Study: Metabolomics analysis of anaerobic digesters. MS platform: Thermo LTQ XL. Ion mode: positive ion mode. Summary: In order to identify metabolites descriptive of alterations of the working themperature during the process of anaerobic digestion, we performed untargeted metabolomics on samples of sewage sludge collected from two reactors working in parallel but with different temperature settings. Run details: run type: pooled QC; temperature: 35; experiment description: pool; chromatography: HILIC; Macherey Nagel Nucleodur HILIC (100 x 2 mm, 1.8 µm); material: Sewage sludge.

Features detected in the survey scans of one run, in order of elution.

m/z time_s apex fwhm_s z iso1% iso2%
355.991 1181 8.7e3 5 - - -
184.045 1181 8.0e3 11 - - -
99.091 1181 8.0e3 14 - - -
114.091 1182 2.1e4 18 - - -
114.091 1183 1.9e4 39 - - -
200.027 1183 1.1e4 9 - - -
243.287 1183 7.9e3 46 - - -
146.099 1184 1.6e4 43 - - -
218.996 1184 1.3e4 22 - - -
158.153 1184 1.1e4 20 - - -
286.106 1186 3.3e4 36 - - -
398.002 1186 1.3e4 48 - - -
64.015 1187 3.6e5 4 1 2 -
325.072 1188 2.2e4 13 - - -
164.081 1188 1.1e4 13 - - -
164.106 1189 7.1e4 13 - - -
286.128 1189 1.1e4 9 - - -
286.098 1189 8.4e3 32 - - -
330.336 1189 7.9e3 9 - - -
81.987 1190 1.9e4 11 - - -
105.042 1192 1.4e4 20 - - -
64.015 1192 3.3e5 8 - - -
288.117 1192 1.6e4 10 - - -
96.921 1192 1.0e4 22 - - -
118.086 1193 2.1e4 9 - - -
286.108 1194 2.6e4 13 - - -
458.347 1194 9.1e3 17 - - -
104.992 1195 1.2e4 16 - - -
104.107 1195 1.1e4 25 - - -
83.060 1195 8.7e3 40 - - -
140.001 1197 2.0e5 23 - - -
81.987 1198 2.5e4 11 - - -
289.113 1199 1.4e4 26 - - -
98.975 1199 9.6e3 13 - - -
109.076 1200 7.7e3 22 - - -
164.080 1201 1.9e4 13 - - -
164.094 1201 1.2e4 32 - - -
398.002 1201 1.0e4 15 - - -
158.986 1201 8.8e3 30 - - -
130.159 1202 3.0e5 42 - - -
164.119 1202 2.1e4 27 - - -
268.103 1202 2.1e4 82 - - -
164.140 1202 1.9e4 16 - - -
184.045 1202 1.0e4 22 - - -
435.250 1202 8.7e3 29 - - -
167.963 1203 9.8e3 16 - - -
382.028 1203 9.5e3 21 - - -
124.095 1204 1.4e4 4 - - -
151.096 1204 1.3e4 39 - - -
105.042 1204 1.2e4 10 - - -
325.073 1205 2.7e4 35 - - -
112.895 1205 1.4e4 24 - - -
200.026 1205 7.8e3 8 - - -
146.094 1207 2.0e4 16 - - -
268.097 1208 2.3e4 13 - - -
124.094 1209 1.6e4 49 - - -
83.060 1210 9.6e3 16 - - -
158.153 1210 9.3e3 10 - - -
338.967 1210 8.3e3 22 - - -
243.287 1211 8.3e3 19 - - -
200.996 1212 9.1e3 31 - - -
193.143 1212 8.0e3 10 - - -
146.093 1214 2.5e4 12 - - -
326.067 1214 2.0e4 15 - - -
288.117 1215 2.2e4 31 - - -
105.042 1217 1.2e4 41 - - -
302.305 1217 1.1e4 10 - - -
330.337 1217 9.4e3 7 - - -
269.102 1218 7.7e3 8 - - -
458.347 1218 1.0e4 26 - - -
206.992 1218 8.1e3 12 - - -
64.015 1219 3.6e5 11 - - -
164.106 1219 8.1e4 6 - - -
268.097 1221 2.3e4 11 - - -
286.129 1221 1.3e4 24 - - -
164.089 1221 8.6e3 10 - - -
158.153 1222 9.1e3 7 - - -
274.274 1222 8.2e3 13 - - -
146.099 1223 1.8e4 39 - - -
241.049 1223 1.3e4 21 - - -
358.368 1223 1.0e4 53 - - -
98.975 1223 9.6e3 27 - - -
118.086 1224 1.5e4 12 - - -
406.203 1224 7.8e3 26 - - -
286.120 1225 3.7e4 14 - - -
60.045 1225 1.2e4 15 - - -
193.143 1225 1.1e4 23 - - -
131.162 1225 1.1e4 8 - - -
104.992 1225 8.9e3 6 - - -
164.106 1226 1.1e5 6 - - -
109.076 1226 7.9e3 10 - - -
502.372 1227 8.6e3 15 - - -
354.941 1227 8.3e3 12 - - -
326.067 1228 2.9e4 16 - - -
146.094 1228 2.6e4 9 - - -
120.966 1228 1.1e4 11 - - -
139.991 1228 1.1e4 14 - - -
218.996 1228 1.0e4 27 - - -
64.015 1229 3.0e5 7 - - -
104.107 1229 1.1e4 19 - - -
237.944 1229 9.7e3 39 - - -
267.172 1229 9.0e3 12 - - -
158.986 1229 8.4e3 31 - - -
288.117 1231 1.6e4 11 - - -
414.321 1231 1.0e4 59 - - -
256.973 1232 8.3e3 34 - - -
164.085 1232 7.8e3 12 - - -
309.098 1233 1.1e4 28 - - -
164.106 1235 9.8e4 10 - - -
286.121 1235 2.7e4 43 - - -
286.107 1235 2.5e4 19 - - -
370.295 1235 1.3e4 22 - - -
479.277 1235 1.2e4 8 - - -
104.992 1235 1.1e4 17 - - -
286.099 1235 1.1e4 9 - - -
593.201 1235 8.9e3 24 - - -
166.116 1236 1.4e4 53 - - -
306.264 1236 1.2e4 24 - - -
302.305 1236 1.0e4 29 - - -
81.988 1237 2.1e4 18 - - -
279.159 1237 1.7e4 40 - - -
207.159 1237 1.1e4 22 - - -
96.921 1237 8.3e3 21 - - -
98.975 1238 8.6e3 11 - - -
118.086 1239 2.6e4 34 - - -
140.001 1240 2.0e5 32 - - -
286.130 1240 9.7e3 7 - - -
114.091 1241 1.7e4 44 - - -
289.113 1241 1.4e4 47 - - -
158.984 1242 1.3e4 31 - - -
158.153 1242 8.0e3 24 - - -
60.057 1243 7.9e3 12 - - -
256.965 1244 1.5e4 10 - - -
164.106 1245 7.9e4 10 - - -
64.015 1245 3.3e5 12 - - -
164.079 1245 1.7e4 11 - - -
194.117 1246 9.6e3 5 - - -
146.093 1247 2.4e4 12 - - -
81.988 1247 1.6e4 10 - - -
164.099 1247 1.4e4 8 - - -
286.106 1248 2.5e4 44 - - -
268.096 1250 2.9e4 8 - - -
104.992 1250 8.5e3 16 - - -
59.059 1251 1.4e4 15 - - -
571.219 1252 1.3e4 15 - - -
98.975 1252 1.1e4 17 - - -
309.098 1252 1.0e4 14 - - -
158.012 1253 2.8e4 54 - - -
83.060 1253 9.7e3 40 - - -
286.125 1253 8.5e3 6 - - -
382.028 1253 8.0e3 38 - - -
164.079 1254 2.1e4 18 - - -
164.127 1254 1.2e4 44 - - -
81.988 1254 2.0e4 17 - - -
479.276 1254 1.0e4 7 - - -
151.096 1254 1.0e4 10 - - -
172.152 1254 7.8e3 20 - - -
164.106 1256 8.8e4 7 - - -
146.099 1257 1.3e4 13 - - -
178.125 1258 3.3e4 58 - - -
120.966 1258 2.3e4 17 - - -
166.106 1259 2.7e5 137 - - -
309.098 1259 8.6e3 21 - - -
140.001 1260 1.6e5 12 1 5 -
96.921 1260 9.0e3 24 - - -
406.202 1260 8.5e3 22 - - -
274.274 1260 8.2e3 6 - - -
130.159 1261 2.6e5 6 - - -
325.073 1261 2.4e4 43 - - -
288.117 1262 1.7e4 11 - - -
117.113 1262 8.7e3 21 - - -
104.992 1263 1.2e4 28 - - -
237.944 1263 9.0e3 15 - - -
140.001 1263 1.6e5 39 - - -
268.103 1263 1.9e4 20 - - -
419.276 1263 1.2e4 52 - - -
164.107 1264 1.1e5 6 - - -
286.121 1264 3.0e4 30 - - -
286.107 1264 2.5e4 13 - - -
77.004 1264 8.2e3 5 - - -
81.044 1264 8.2e3 9 - - -
243.287 1264 8.1e3 58 - - -
268.097 1265 2.1e4 16 - - -
286.128 1265 1.1e4 9 - - -
286.098 1265 1.0e4 20 - - -
139.991 1265 8.5e3 19 - - -
267.172 1265 7.9e3 10 - - -
64.015 1267 3.1e5 7 1 2 -
130.159 1267 2.6e5 53 - - -
268.103 1269 2.0e4 8 - - -
151.096 1269 8.0e3 5 - - -
326.065 1271 2.2e4 21 - - -
105.042 1271 1.3e4 29 - - -
66.150 1271 9.1e3 166 - - -
164.104 1272 4.5e4 18 - - -
164.113 1272 8.9e4 9 - - -
60.044 1274 3.6e5 4 - - -
164.107 1274 9.1e4 11 - - -
81.988 1274 2.3e4 32 - - -
391.284 1274 1.0e4 14 - - -
286.107 1275 2.6e4 16 - - -
98.975 1275 1.1e4 14 - - -
325.072 1276 2.4e4 11 - - -
288.117 1276 1.8e4 33 - - -
286.129 1276 1.1e4 14 - - -
256.939 1276 8.4e3 9 - - -
64.015 1277 3.0e5 8 - - -
74.096 1277 1.6e5 32 - - -
77.071 1277 1.4e4 6 - - -
458.347 1277 1.0e4 42 - - -
260.044 1277 9.1e3 34 - - -
146.093 1278 2.7e4 17 - - -
286.126 1278 1.1e4 52 - - -
105.042 1278 1.0e4 9 - - -
193.143 1280 7.7e3 17 - - -
164.114 1281 6.2e4 14 - - -
325.073 1281 2.5e4 17 - - -
302.305 1281 1.1e4 32 - - -
267.172 1281 8.8e3 13 - - -
305.087 1281 1.5e4 50 - - -
164.124 1282 1.4e4 24 - - -
164.106 1283 9.2e4 5 - - -
64.015 1284 3.3e5 5 - - -
164.106 1285 1.0e5 6 - - -
289.113 1285 1.1e4 10 - - -
593.201 1285 7.8e3 9 - - -
268.097 1287 2.6e4 6 - - -
309.098 1287 1.1e4 27 - - -
164.132 1287 8.6e3 23 - - -
158.153 1289 8.5e3 33 - - -
64.015 1290 3.1e5 23 - - -
288.118 1290 1.6e4 5 - - -
178.125 1290 3.6e4 24 - - -
286.122 1291 2.6e4 35 - - -
326.068 1291 2.2e4 42 - - -
479.277 1291 1.1e4 18 - - -
256.939 1291 8.9e3 30 - - -
77.004 1291 8.2e3 14 - - -
166.106 1292 3.0e5 30 - - -
124.087 1292 1.2e4 32 - - -
83.060 1292 9.0e3 7 - - -
98.975 1293 1.0e4 20 - - -
130.058 1293 8.2e3 14 - - -
120.966 1296 1.8e4 30 - - -
382.028 1296 1.1e4 19 - - -
61.047 1296 8.4e3 11 - - -
81.988 1297 2.2e4 18 - - -
146.093 1297 2.2e4 7 - - -
463.302 1297 1.3e4 47 - - -
199.001 1297 8.3e3 51 - - -
164.140 1298 2.0e4 15 - - -
164.079 1298 1.9e4 5 - - -
310.091 1298 8.0e3 8 - - -
164.106 1299 9.8e4 6 - - -
104.992 1299 9.9e3 31 - - -
222.152 1299 8.1e3 22 - - -
81.044 1299 7.8e3 40 - - -
118.086 1299 2.5e4 15 - - -
325.072 1299 2.3e4 5 - - -
166.113 1299 2.1e4 29 - - -
164.118 1300 2.7e4 5 - - -
104.107 1300 9.4e3 48 - - -
286.106 1301 2.9e4 19 - - -
164.116 1302 4.3e4 14 - - -
164.122 1302 1.8e4 14 - - -
164.106 1303 6.3e4 4 - - -
164.098 1304 2.7e4 7 - - -
146.099 1304 1.7e4 48 - - -
243.287 1304 9.9e3 16 - - -
164.079 1305 2.5e4 18 - - -
164.140 1305 2.3e4 10 - - -
330.336 1305 9.0e3 15 - - -
74.096 1306 1.2e5 19 - - -
274.274 1306 9.3e3 13 - - -
164.128 1306 9.2e3 5 - - -
83.060 1307 1.1e4 32 - - -
166.106 1308 2.9e5 12 - - -
178.125 1308 3.7e4 19 - - -
287.117 1309 2.0e5 335 1 10 -
286.107 1309 2.6e4 11 - - -
112.895 1309 1.7e4 14 - - -
286.129 1309 1.1e4 31 - - -
158.985 1309 7.7e3 33 - - -
120.966 1310 1.8e4 90 - - -
165.107 1311 2.0e4 14 - - -
140.001 1312 1.1e5 46 - - -
164.099 1312 2.9e4 8 - - -
325.073 1312 2.5e4 23 - - -
391.284 1312 1.2e4 45 - - -
306.263 1312 1.1e4 14 - - -
316.985 1312 9.4e3 7 - - -
164.106 1313 9.5e4 9 - - -
414.321 1313 1.4e4 11 - - -
146.100 1313 1.0e4 5 - - -
165.115 1314 2.2e4 38 - - -
124.095 1314 1.0e4 9 - - -
77.004 1314 8.3e3 20 - - -
310.092 1315 9.7e3 11 - - -
164.107 1316 1.1e5 8 - - -
289.113 1317 1.2e4 99 - - -
123.091 1318 3.4e5 11 - - -
242.087 1318 2.8e4 121 - - -
166.113 1318 2.5e4 28 - - -
458.347 1318 1.3e4 29 - - -
241.049 1318 8.2e3 6 - - -
146.094 1318 1.4e4 12 - - -
164.079 1318 1.4e4 11 - - -
164.093 1318 1.1e4 14 - - -
112.896 1320 1.3e4 9 - - -
309.098 1320 1.1e4 26 - - -
571.219 1321 1.2e4 17 - - -
310.092 1326 8.0e3 14 - - -
286.107 1327 2.1e4 27 - - -
109.076 1327 8.1e3 7 - - -
164.119 1327 3.2e4 4 - - -
81.987 1327 1.8e4 19 - - -
164.121 1327 1.5e4 15 - - -
130.058 1328 8.4e3 11 - - -
269.101 1328 7.7e3 14 - - -
325.072 1329 2.1e4 24 - - -
593.201 1329 9.1e3 41 - - -
164.123 1333 1.3e4 16 - - -
104.992 1333 1.0e4 13 - - -
263.179 1333 7.8e3 11 - - -
123.091 1334 3.4e5 22 - - -
101.071 1334 6.1e4 22 - - -
114.091 1334 1.9e4 23 - - -
164.097 1334 1.5e4 8 - - -
306.264 1334 8.0e3 6 - - -
286.101 1335 1.3e4 20 - - -
77.071 1335 9.3e3 25 - - -
120.966 1335 8.9e3 5 - - -
96.922 1336 1.2e4 4 - - -
158.154 1336 9.4e3 7 - - -
166.106 1336 3.1e5 29 - - -
74.096 1337 1.4e5 44 - - -
164.116 1337 5.8e4 23 - - -
164.103 1337 4.7e4 6 - - -
146.094 1337 2.5e4 12 - - -
286.126 1337 1.3e4 13 - - -
81.044 1337 1.0e4 30 - - -
164.140 1338 1.3e4 16 - - -
268.097 1339 3.0e4 7 - - -
170.128 1339 2.3e4 43 - - -
449.216 1339 1.6e4 42 - - -
207.159 1339 1.2e4 12 - - -
114.892 1339 8.5e3 13 - - -
64.015 1340 2.9e5 12 - - -
326.067 1340 2.3e4 15 - - -
167.110 1340 1.4e4 12 - - -
305.087 1340 1.2e4 23 - - -
325.073 1341 2.1e4 26 - - -
81.988 1341 2.0e4 21 - - -
358.368 1341 1.3e4 68 - - -
330.337 1341 9.4e3 10 - - -
164.171 1343 2.4e4 28 - - -
164.079 1343 1.6e4 10 - - -
553.207 1343 9.6e3 4 - - -
60.044 1344 3.4e5 4 - - -
458.347 1345 1.1e4 10 - - -
164.106 1345 1.0e5 9 - - -
256.964 1346 1.2e4 14 - - -
267.172 1346 1.0e4 35 - - -
117.113 1348 9.3e3 7 - - -
164.107 1349 1.2e5 8 - - -
326.067 1349 2.2e4 23 - - -
268.096 1349 1.7e4 14 - - -
164.116 1350 5.7e4 27 - - -
112.895 1350 1.2e4 32 - - -
286.100 1350 1.1e4 7 - - -
286.125 1350 1.0e4 22 - - -
178.125 1351 3.1e4 50 - - -
165.115 1351 1.5e4 14 - - -
64.015 1352 2.6e5 4 - - -
593.201 1352 7.8e3 47 - - -
123.091 1354 3.3e5 9 - - -
158.996 1354 1.9e4 14 - - -
286.106 1355 2.4e4 10 - - -
74.096 1355 1.2e5 5 - - -
302.305 1355 1.1e4 11 - - -
153.090 1355 1.1e4 18 - - -
571.220 1355 9.5e3 26 - - -
124.095 1356 1.2e4 17 - - -
77.071 1356 8.8e3 24 - - -
196.952 1358 1.7e4 19 - - -
224.128 1358 8.0e3 42 - - -
288.117 1359 1.5e4 51 - - -
150.094 1360 2.1e4 52 - - -
164.107 1362 1.2e5 6 - - -
286.120 1362 3.1e4 31 - - -
286.107 1362 2.6e4 22 - - -
81.987 1362 1.8e4 22 - - -
199.180 1362 1.0e4 13 - - -
104.992 1362 8.5e3 23 - - -
146.094 1363 1.8e4 10 - - -
268.098 1364 2.8e4 9 - - -
286.129 1364 8.2e3 14 - - -
325.071 1364 2.3e4 9 - - -
117.113 1364 1.3e4 9 - - -
123.091 1367 2.9e5 10 - - -
